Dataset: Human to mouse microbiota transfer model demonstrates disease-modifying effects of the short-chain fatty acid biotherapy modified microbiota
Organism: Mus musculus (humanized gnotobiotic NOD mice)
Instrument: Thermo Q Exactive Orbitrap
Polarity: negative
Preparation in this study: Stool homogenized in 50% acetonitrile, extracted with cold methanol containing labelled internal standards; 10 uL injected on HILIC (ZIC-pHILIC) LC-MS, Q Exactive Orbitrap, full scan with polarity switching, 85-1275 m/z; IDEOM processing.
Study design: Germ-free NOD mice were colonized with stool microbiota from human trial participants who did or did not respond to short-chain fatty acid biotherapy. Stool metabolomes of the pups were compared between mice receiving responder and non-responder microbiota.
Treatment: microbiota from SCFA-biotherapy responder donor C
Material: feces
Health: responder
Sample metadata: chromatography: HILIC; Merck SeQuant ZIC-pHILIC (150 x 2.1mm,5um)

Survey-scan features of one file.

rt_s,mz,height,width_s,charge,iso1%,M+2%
450,809.4670,3.1e5,13,-,-,-
450,289.6297,2.9e5,15,-,-,-
450,216.0334,2.6e5,17,-,-,-
450,323.1246,2.3e6,34,-,-,-
450,376.9971,7.5e5,17,-,-,-
450,468.2373,3.8e5,7,-,-,-
450,594.2789,3.3e5,7,-,-,-
450,171.1390,3.0e5,10,-,-,-
451,482.2523,1.2e6,17,1,28,-
451,536.2644,9.2e5,7,1,33,-
451,531.2992,5.9e5,26,-,-,-
452,487.3058,1.3e6,15,1,26,-
453,498.2895,1.5e6,15,-,-,-
453,912.5016,8.4e5,5,-,-,-
453,795.4522,8.1e5,8,-,-,-
453,245.5646,4.2e5,6,-,-,-
454,503.3363,2.5e6,10,-,-,-
454,287.6116,1.8e6,6,-,-,-
454,301.1435,7.8e5,9,-,-,-
454,440.2681,7.6e5,9,-,-,-
455,528.2638,2.4e6,7,-,-,-
455,425.2911,2.1e6,4,-,-,-
455,116.9344,1.6e6,10,-,-,-
455,455.1011,1.5e6,5,-,-,-
455,385.2332,1.4e6,4,-,-,-
455,125.8995,7.7e5,5,-,-,-
456,911.4971,1.9e6,6,-,-,-
456,257.6487,1.5e6,6,-,-,-
456,157.0869,1.5e6,5,-,-,-
456,406.2678,1.3e6,5,-,-,-
456,591.3173,1.1e6,5,-,-,-
456,295.6573,9.4e5,5,-,-,-
456,365.2330,9.0e5,5,-,-,-
457,255.0179,2.5e6,9,-,-,-
457,296.1636,2.4e6,10,-,-,-
457,661.3371,2.3e6,5,-,-,-
457,389.0518,2.0e6,6,-,-,-
457,471.2415,1.9e6,6,-,-,-
457,109.0293,1.5e6,7,-,-,-
458,261.1130,2.7e6,9,-,-,-
458,116.0715,2.5e6,8,-,-,-
458,248.0568,2.4e6,9,-,-,-
458,266.0669,2.4e6,7,-,-,-
458,341.0871,2.3e6,9,-,-,-
458,271.1289,2.3e6,7,-,-,-
458,265.1194,2.2e6,7,-,-,-
458,303.6074,2.2e6,7,-,-,-
458,141.0192,2.1e6,10,-,-,-
458,209.0458,2.1e6,8,-,-,-
458,204.0912,2.1e6,8,-,-,-
458,394.1134,2.1e6,5,-,-,-
458,500.7600,2.0e6,5,-,-,-
458,389.1241,1.9e6,7,-,-,-
458,272.1363,1.9e6,6,-,-,-
458,167.0349,1.9e6,10,-,-,-
458,390.1666,1.8e6,6,-,-,-
458,493.1620,1.6e6,7,-,-,-
458,379.1033,1.5e6,6,-,-,-
458,421.2591,1.4e6,7,-,-,-
458,137.0243,1.4e6,14,-,-,-
459,263.1293,2.8e6,9,-,-,-
459,277.1222,2.5e6,8,-,-,-
459,366.1186,2.2e6,9,-,-,-
459,115.0399,2.2e6,9,-,-,-
459,237.0768,2.2e6,7,-,-,-
459,311.0769,2.1e6,10,-,-,-
459,337.0924,2.1e6,11,-,-,-
459,339.1559,1.9e6,8,-,-,-
459,170.0824,1.7e6,6,-,-,-
459,445.1138,1.5e6,7,-,-,-
459,301.1070,1.5e6,9,-,-,-
459,262.0723,1.4e6,9,-,-,-
459,207.0670,1.4e6,10,-,-,-
459,92.0661,1.1e6,7,-,-,-
459,168.0301,1.0e6,14,-,-,-
460,151.0582,2.8e6,7,-,-,-
460,349.1403,2.6e6,7,-,-,-
460,327.2175,2.6e6,8,-,-,-
460,465.3212,2.6e6,8,-,-,-
460,409.2222,2.5e6,5,-,-,-
460,150.9892,2.5e6,5,-,-,-
460,223.1088,2.5e6,5,-,-,-
460,334.0932,2.5e6,8,-,-,-
460,427.2327,2.5e6,8,-,-,-
460,378.1184,2.4e6,8,-,-,-
460,377.0877,2.4e6,6,-,-,-
460,164.0479,2.4e6,8,-,-,-
460,180.0666,2.4e6,9,-,-,-
460,336.1087,2.4e6,8,-,-,-
460,222.0773,2.4e6,8,-,-,-
460,186.0229,2.3e6,8,-,-,-
460,279.1357,2.3e6,7,-,-,-
460,640.1592,2.2e6,8,-,-,-
460,324.1572,2.2e6,7,-,-,-
460,195.0857,2.1e6,8,-,-,-
460,200.0927,2.1e6,14,-,-,-
460,308.1141,2.0e6,8,-,-,-
460,467.1936,1.9e6,7,-,-,-
460,123.0452,1.8e6,8,-,-,-
460,278.1028,1.8e6,8,-,-,-
